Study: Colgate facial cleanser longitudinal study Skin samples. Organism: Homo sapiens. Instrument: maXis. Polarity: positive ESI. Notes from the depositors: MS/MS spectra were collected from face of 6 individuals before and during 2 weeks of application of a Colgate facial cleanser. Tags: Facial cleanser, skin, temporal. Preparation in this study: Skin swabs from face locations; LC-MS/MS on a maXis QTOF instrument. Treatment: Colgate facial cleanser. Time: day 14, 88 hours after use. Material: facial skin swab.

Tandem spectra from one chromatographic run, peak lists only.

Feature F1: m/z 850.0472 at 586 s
Peak m/z	Int.
85.103	0.035
115.115	0.040
117.093	0.043
173.158	0.056
175.133	0.048
175.987	0.040
233.175	0.034
291.221	0.049
349.269	0.033
431.956	0.031
543.960	0.043
563.982	0.039
655.967	0.055
675.976	0.145
808.005	1.000
809.007	0.185
810.003	0.042
850.053	0.316

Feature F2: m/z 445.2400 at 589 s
Peak m/z	Int.
141.172	0.280
157.071	0.332
183.213	0.239
195.106	0.190
205.098	0.166
214.177	0.138
223.166	0.170
263.207	0.131
296.020	0.138
305.203	0.173
341.187	0.149
365.268	0.131
374.130	0.159
384.287	0.235
404.779	0.149
443.295	0.135
443.334	0.543
445.239	1.000

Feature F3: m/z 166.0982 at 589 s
Peak m/z	Int.
108.053	0.098
124.093	0.220
166.098	1.000

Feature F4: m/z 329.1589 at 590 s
Peak m/z	Int.
120.967	0.237
121.025	0.241
123.041	0.198
124.119	0.222
173.079	0.210
179.102	0.097
200.153	0.175
235.901	0.237
283.156	0.214
288.894	0.226
313.165	0.234
329.158	1.000

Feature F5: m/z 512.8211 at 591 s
Peak m/z	Int.
98.981	1.000
115.076	0.741
133.086	0.741
165.111	0.543
221.118	0.704
237.161	0.617
255.246	0.370
271.267	0.506
282.278	0.901
297.277	0.617
298.076	0.469
308.817	0.691
333.345	0.321
400.256	0.432
482.329	0.444
496.471	0.420
510.298	0.889
510.511	0.593

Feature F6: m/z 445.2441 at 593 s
Peak m/z	Int.
95.051	0.111
123.041	0.142
146.074	0.179
164.117	0.174
187.169	0.150
283.140	0.135
307.183	0.036
314.155	0.065
359.029	0.145
400.232	0.150
429.090	0.145
443.324	0.383
445.244	1.000

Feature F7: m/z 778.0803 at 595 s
Peak m/z	Int.
81.031	0.441
115.111	0.246
159.139	0.219
173.155	0.216
190.054	0.204
213.975	0.171
233.167	0.216
254.070	0.165
329.193	0.231
389.006	0.168
425.772	0.192
550.683	0.180
693.950	0.198
693.993	1.000
717.265	0.180
736.033	0.234
741.710	0.192
778.079	0.369

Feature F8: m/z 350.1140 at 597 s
Peak m/z	Int.
168.985	0.043
169.977	0.037
189.019	0.037
204.021	0.039
227.037	0.098
228.021	0.086
231.023	0.059
241.009	0.039
256.015	0.043
268.062	1.000
268.954	0.041
269.065	0.117
270.059	0.171
291.971	0.046
293.039	0.039
309.088	0.882
310.094	0.135
311.084	0.208

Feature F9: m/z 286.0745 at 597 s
Peak m/z	Int.
148.938	0.073
191.022	0.158
203.020	0.112
204.018	1.000
205.000	0.072
207.027	0.080
214.005	0.146
215.012	0.086
226.043	0.178
227.035	0.963
228.033	0.151
229.036	0.346
243.027	0.070
244.070	0.116
245.028	0.098
246.043	0.085
284.071	0.086
286.075	0.344

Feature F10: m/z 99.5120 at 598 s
Peak m/z	Int.
87.933	0.293
88.005	0.477
97.007	1.000
97.954	0.684

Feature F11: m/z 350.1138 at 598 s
Peak m/z	Int.
151.934	0.172
191.069	0.209
211.069	0.368
227.074	0.205
229.121	0.176
233.043	0.414
256.872	0.172
258.878	0.335
302.865	1.000
304.865	0.603
307.141	0.393
309.137	0.193
320.872	0.243
325.872	0.339
325.903	0.184
327.164	0.875
328.173	0.193
329.157	0.494

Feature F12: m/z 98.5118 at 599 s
Peak m/z	Int.
80.939	0.215
87.005	0.370
90.947	0.430
96.007	0.519
97.009	1.000

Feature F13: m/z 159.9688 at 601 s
Peak m/z	Int.
97.969	1.000
113.962	0.233
114.973	0.159
121.962	0.156
123.969	0.207
125.990	0.185
131.970	0.188
132.969	0.166
141.953	0.048
146.963	0.140
149.982	0.102
159.971	0.793

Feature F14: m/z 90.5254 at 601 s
Peak m/z	Int.
87.005	1.000
87.506	0.314
88.025	0.296
